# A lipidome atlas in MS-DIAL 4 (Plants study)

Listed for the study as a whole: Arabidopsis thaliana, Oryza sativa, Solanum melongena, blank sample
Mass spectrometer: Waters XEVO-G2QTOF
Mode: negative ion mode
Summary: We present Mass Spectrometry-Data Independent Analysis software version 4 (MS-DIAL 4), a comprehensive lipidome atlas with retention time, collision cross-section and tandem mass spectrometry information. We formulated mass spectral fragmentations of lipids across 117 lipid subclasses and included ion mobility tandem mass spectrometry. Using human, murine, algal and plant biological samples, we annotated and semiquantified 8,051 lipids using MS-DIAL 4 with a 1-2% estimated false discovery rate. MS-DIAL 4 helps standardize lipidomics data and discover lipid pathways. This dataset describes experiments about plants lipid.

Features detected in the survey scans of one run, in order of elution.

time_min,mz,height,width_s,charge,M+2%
7.16,1035.8127,5.7e2,5,1,-
7.17,713.5289,3.0e2,4,-,-
7.17,951.5246,2.6e2,3,-,-
7.18,680.5523,6.2e2,5,-,-
7.18,669.4440,5.1e2,5,-,-
7.18,156.9829,2.9e2,2,-,-
7.19,638.5202,2.5e2,3,-,-
7.19,162.8951,2.4e2,6,-,-
7.20,562.5318,5.7e2,12,-,-
7.20,1422.9478,3.7e2,3,-,-
7.21,958.7372,3.5e2,4,-,-
7.21,937.5494,3.4e2,4,-,-
7.22,1053.7650,4.6e2,3,-,-
7.22,905.6857,4.0e2,3,-,-
7.22,107.0238,2.8e2,4,-,-
7.22,694.4595,2.6e2,6,-,-
7.24,937.5225,6.2e2,3,-,-
7.24,939.5516,4.3e2,6,-,-
7.24,1445.9252,3.6e2,5,-,-
7.24,144.9209,3.3e2,4,-,-
7.25,144.8819,5.0e2,12,-,-
7.25,156.9792,2.5e2,3,-,-
7.25,201.9557,2.8e2,2,-,-
7.25,1053.7837,2.4e2,3,-,-
7.26,159.9777,7.1e2,19,-,-
7.26,697.4886,6.1e2,7,-,-
7.27,669.4549,6.4e2,5,-,-
7.27,672.4735,6.0e2,5,-,-
7.27,748.5159,5.3e2,3,-,-
7.27,150.0694,3.5e2,2,-,-
7.27,127.0504,3.1e2,4,-,-
7.27,479.4800,3.0e2,4,-,-
7.27,733.4971,7.8e2,2,-,-
7.27,144.9251,3.7e2,3,-,-
7.27,102.9330,3.0e2,11,-,-
7.28,651.5459,3.6e2,8,-,-
7.28,110.0370,3.2e2,7,-,-
7.28,1423.9649,7.0e2,8,-,-
7.28,187.9427,2.9e2,3,-,-
7.28,1067.8334,2.8e2,8,-,-
7.29,952.5276,5.2e2,4,-,-
7.30,733.5182,4.8e2,5,-,-
7.30,671.5739,3.3e2,5,-,-
7.31,623.5232,4.7e2,4,1,-
7.31,255.8236,3.7e2,6,-,-
7.31,231.9294,3.4e2,4,-,-
7.32,575.5451,5.0e2,3,-,-
7.32,156.9820,3.5e2,3,-,-
7.33,221.8419,2.8e2,5,-,-
7.33,195.8098,4.2e2,7,-,-
7.34,1089.8347,6.8e2,4,-,-
7.34,932.7372,4.6e2,3,-,-
7.34,672.4627,4.4e2,2,-,-
7.34,916.7464,4.4e2,3,-,-
7.34,673.4820,2.6e2,4,-,-
7.34,146.9653,2.5e2,3,-,-
7.34,931.7094,5.0e2,5,-,-
7.35,915.7313,7.4e2,5,-,-
7.35,1424.9508,4.3e2,4,-,-
7.35,694.4447,3.9e2,3,-,-
7.35,201.9549,3.7e2,3,-,-
7.35,150.0654,3.1e2,3,-,-
7.35,136.0501,3.1e2,6,-,-
7.35,245.9452,2.9e2,5,-,-
7.36,589.5539,6.8e2,5,-,-
7.36,959.7342,3.4e2,2,-,-
7.37,125.0371,3.5e2,3,-,-
7.37,493.5023,2.5e2,7,-,-
7.37,958.7528,5.5e2,5,-,-
7.37,1450.9982,5.2e2,12,-,-
7.37,696.4705,4.8e2,11,-,-
7.37,553.5242,2.7e2,2,-,-
7.37,670.4620,2.4e2,2,-,-
7.38,106.0404,4.9e2,5,-,-
7.38,672.4737,4.5e2,2,-,-
7.38,113.0332,2.6e2,4,-,-
7.38,623.5183,3.2e2,3,-,-
7.38,102.9334,3.1e2,2,-,-
7.38,671.5690,2.8e2,3,-,-
7.39,1448.9722,3.5e2,2,-,-
7.39,257.8163,2.9e2,3,-,-
7.40,245.9496,5.1e2,3,-,-
7.40,195.8120,4.7e2,6,-,-
7.40,749.5234,3.2e2,2,-,-
7.40,219.8435,3.0e2,2,-,-
7.40,261.8962,2.4e2,2,-,-
7.40,574.5378,6.8e2,2,-,-
7.40,136.0534,3.0e2,3,-,-
7.41,1088.8616,5.2e2,4,-,-
7.41,943.7610,5.1e2,1,-,-
7.41,150.0652,4.1e2,2,-,-
7.41,1423.9572,3.3e2,2,-,-
7.41,137.0323,3.1e2,2,-,-
7.41,1445.9561,2.7e2,6,1,-
7.41,938.5391,5.7e2,1,1,-
7.41,197.8066,5.6e2,2,-,-
7.41,911.7344,5.3e2,4,-,-
7.41,231.9292,4.6e2,2,-,-
7.42,159.9794,5.7e2,2,-,-
7.42,124.0518,4.8e2,8,-,-
7.42,1031.7687,2.8e2,2,-,-
7.43,144.9240,4.3e2,2,-,-
7.43,226.8943,3.2e2,1,-,-
7.43,120.0564,2.7e2,5,-,-
7.43,156.9812,2.4e2,2,-,-
7.43,1029.7700,3.6e2,3,1,-
7.43,199.8034,3.3e2,2,-,-
7.43,1424.9819,3.2e2,2,-,-
7.43,174.9575,2.6e2,2,-,-
7.43,320.7197,2.6e2,5,-,-
7.44,911.7387,4.7e2,4,-,-
7.44,137.0064,3.0e2,1,-,-
7.45,1040.8054,6.1e2,4,-,-
7.45,672.4689,5.0e2,6,-,-
7.45,1029.7865,2.9e2,2,1,-
7.45,142.8829,3.9e2,6,-,-
7.46,1039.8199,6.2e2,2,-,-
7.46,101.9349,4.3e2,4,-,-
7.46,187.9416,4.0e2,4,-,-
7.46,121.0389,3.2e2,2,-,-
7.46,954.5347,3.0e2,2,-,-
7.46,204.9348,2.6e2,3,-,-
7.46,123.0565,4.4e2,2,-,-
7.46,576.5422,3.6e2,5,-,-
7.47,245.9451,2.5e2,3,-,-
7.47,929.7621,4.9e2,2,-,-
7.48,136.0516,6.9e2,1,-,-
7.48,106.0405,5.5e2,2,-,-
7.48,1447.9797,2.8e2,3,-,-
7.48,955.7665,3.6e2,1,-,-
7.48,255.8216,3.2e2,2,-,-
7.48,931.7398,4.8e2,3,-,-
7.48,929.7476,4.8e2,10,-,-
7.48,257.8234,3.4e2,4,-,-
7.48,932.7307,2.6e2,2,-,-
7.49,576.5568,3.1e2,2,-,-
7.49,197.8053,4.0e2,2,-,-
7.50,938.5460,6.7e2,3,-,-
7.50,944.7584,4.1e2,2,-,-
7.50,201.9584,3.1e2,2,-,-
7.50,574.5332,7.5e2,11,-,-
7.50,187.9435,4.2e2,3,-,-
7.50,1426.9909,3.3e2,4,-,-
7.50,195.8124,3.2e2,3,-,-
7.51,1114.8677,2.8e2,2,-,-
7.51,231.9340,3.8e2,4,-,-
7.51,694.4669,3.2e2,2,-,-
7.51,322.7122,3.0e2,3,-,-
7.52,561.5316,6.5e2,1,1,-
7.52,931.7197,4.9e2,3,-,-
7.52,1057.7946,3.7e2,4,-,-
7.52,110.0364,2.9e2,6,-,-
7.52,120.0543,2.7e2,1,-,-
7.52,136.0488,3.8e2,5,-,-
7.52,123.0580,3.0e2,8,-,-
7.53,137.0325,4.1e2,4,-,-
7.53,697.4774,4.8e2,7,-,-
7.54,693.4510,4.8e2,1,-,-
7.54,1423.9892,2.5e2,8,-,-
7.54,1082.8195,3.2e2,2,-,-
7.54,102.9338,3.2e2,4,-,-
7.54,226.8972,2.7e2,3,-,-
7.55,1067.8337,5.4e2,4,-,-
7.55,1055.7920,5.3e2,3,1,-
7.55,673.5809,7.6e2,4,-,-
7.55,130.0421,2.5e2,4,-,-
7.56,148.0491,3.2e2,5,-,-
7.56,674.5924,2.9e2,5,-,-
7.57,951.5292,4.8e2,4,-,-
7.57,939.5318,3.6e2,8,-,-
7.58,955.7641,7.3e2,7,1,-
7.58,1451.9977,4.0e2,4,-,-
7.58,199.8061,2.4e2,12,-,-
7.60,693.4503,6.0e2,3,1,-
7.60,197.8088,3.9e2,9,-,-
7.60,137.0378,3.2e2,5,-,-
7.60,1425.9875,3.2e2,5,-,-
7.60,665.5542,3.1e2,5,-,-
7.60,127.0496,3.0e2,7,-,-
7.60,998.7700,3.0e2,4,-,-
7.60,507.5161,7.9e2,6,1,-
7.60,934.7334,5.4e2,6,1,-
7.60,670.4597,2.9e2,9,-,-
7.62,761.5458,5.7e2,5,-,-
7.62,1091.8457,3.9e2,6,-,-
7.62,123.0525,2.8e2,4,-,-
7.63,245.9465,4.1e2,4,-,-
7.63,150.0649,3.9e2,3,-,-
7.64,699.5033,3.5e2,5,-,-
7.65,925.7629,3.2e2,9,-,-
7.65,195.8136,3.1e2,6,-,-
7.66,106.0395,5.4e2,4,-,-
7.66,672.4816,4.4e2,7,-,-
7.67,231.9323,4.3e2,4,-,-
7.67,120.0563,3.5e2,6,-,-
7.67,112.9992,3.3e2,2,-,-
7.67,946.7559,2.5e2,3,-,-
7.68,1095.8561,5.1e2,3,-,-
7.68,1453.0043,3.2e2,11,-,-
7.68,137.0338,3.5e2,2,-,-
